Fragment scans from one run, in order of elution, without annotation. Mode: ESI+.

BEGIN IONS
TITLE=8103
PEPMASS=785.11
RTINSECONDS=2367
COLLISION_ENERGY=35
405.8585 42
720.3226 45
734.4400 43
743.4161 47
745.1620 41
755.3273 100
761.5459 54
767.0031 45
773.4756 58
774.6947 45
END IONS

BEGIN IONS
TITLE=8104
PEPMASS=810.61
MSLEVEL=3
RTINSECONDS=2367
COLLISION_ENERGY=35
261.0761 25
516.2501 52
634.6127 29
662.3618 44
697.1087 20
697.7493 100
776.5526 22
792.5809 29
793.4637 39
794.6735 21
END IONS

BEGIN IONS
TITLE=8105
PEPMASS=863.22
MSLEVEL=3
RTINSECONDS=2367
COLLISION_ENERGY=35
502.4434 100
622.3776 90
810.4999 44
817.2238 32
841.7635 94
END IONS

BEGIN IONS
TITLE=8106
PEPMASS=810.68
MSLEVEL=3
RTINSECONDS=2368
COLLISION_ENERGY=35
261.1371 34
488.4622 47
499.1728 36
516.3558 100
634.6219 38
651.7480 39
662.3060 55
697.3277 60
698.6373 67
776.4053 55
END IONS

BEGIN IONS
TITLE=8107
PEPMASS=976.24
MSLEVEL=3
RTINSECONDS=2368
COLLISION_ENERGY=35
671.2811 7
685.6596 27
777.4516 21
809.1633 10
834.3488 40
837.9570 8
899.6592 28
907.9489 26
928.4890 29
939.9037 100
END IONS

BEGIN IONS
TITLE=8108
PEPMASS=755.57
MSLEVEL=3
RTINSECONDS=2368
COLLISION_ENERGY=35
346.6976 22
533.9760 100
END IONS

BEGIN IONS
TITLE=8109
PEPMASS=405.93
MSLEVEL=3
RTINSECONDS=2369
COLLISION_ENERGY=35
234.3681 23
261.0967 100
261.8820 72
END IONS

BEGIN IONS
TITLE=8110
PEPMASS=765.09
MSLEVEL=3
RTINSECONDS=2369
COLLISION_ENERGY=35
356.2324 100
667.4680 19
670.8900 28
730.8495 84
747.0980 81
END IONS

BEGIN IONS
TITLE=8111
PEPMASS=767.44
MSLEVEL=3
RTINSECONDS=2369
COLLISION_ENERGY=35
325.5457 10
432.3205 37
660.2687 86
668.4645 12
713.5756 11
721.4670 23
730.3121 36
748.9422 100
752.8130 45
END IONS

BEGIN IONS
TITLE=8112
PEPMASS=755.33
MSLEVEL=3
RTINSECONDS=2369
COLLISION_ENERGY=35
665.3049 100
END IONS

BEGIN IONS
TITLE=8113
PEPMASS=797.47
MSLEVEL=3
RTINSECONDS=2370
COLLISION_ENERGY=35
527.2169 45
667.8096 27
720.9459 88
741.6500 96
754.6637 100
END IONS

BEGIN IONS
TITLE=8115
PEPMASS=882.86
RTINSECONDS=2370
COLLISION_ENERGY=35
405.8806 22
713.4618 22
738.9260 19
803.3606 48
805.1472 26
810.5589 100
811.5970 39
859.2952 26
862.9790 21
869.1454 24
END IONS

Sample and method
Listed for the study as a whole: food metagenome, blank sample
Mass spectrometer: LTQ-FT (Thermo Fisher Scientific)
Sample: food: Cheese (Parmesan); organism: food metagenome
Dataset: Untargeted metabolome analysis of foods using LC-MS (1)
